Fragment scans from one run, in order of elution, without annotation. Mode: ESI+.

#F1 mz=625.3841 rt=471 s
622.0280: 100
623.0314: 25
540.0060: 11
477.9888: 4
558.0159: 4

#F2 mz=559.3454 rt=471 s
559.3451: 100
307.2646: 2
90.9767: 1
226.9482: 1
216.9223: 1

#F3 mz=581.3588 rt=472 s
581.3578: 100
200.9501: 2
307.2653: 2
128.9534: 1
515.3251: 1
158.9610: 1

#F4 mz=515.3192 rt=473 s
515.3187: 100
307.2614: 2
133.0839: 1
89.0583: 1
128.9529: 1
308.2675: 1

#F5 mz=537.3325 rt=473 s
537.3313: 100
200.9529: 2
307.2624: 2
397.2250: 1
216.9235: 1

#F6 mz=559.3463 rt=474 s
559.3464: 100
158.9653: 11
493.2970: 8
493.8004: 6
216.9220: 5
515.3184: 5

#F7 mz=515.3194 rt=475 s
515.3194: 100
128.9519: 2
307.2624: 2
158.9649: 2

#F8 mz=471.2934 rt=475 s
471.2912: 100
200.9480: 4
140.0666: 2

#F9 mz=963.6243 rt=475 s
963.6238: 100
226.9520: 3
200.9511: 1
307.2655: 1
308.2673: 1
216.9205: 1

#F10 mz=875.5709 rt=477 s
875.5706: 100
307.2664: 1
309.2400: 1

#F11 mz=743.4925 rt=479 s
743.4922: 100
200.9542: 1

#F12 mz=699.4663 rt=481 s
699.4656: 100

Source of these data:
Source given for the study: Marine Sediment
MS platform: impact
Material: marine reef sediment
Method: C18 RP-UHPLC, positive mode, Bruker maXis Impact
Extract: 50% methanol
Dataset: SEED Sediment Samples Dec 2018
Repository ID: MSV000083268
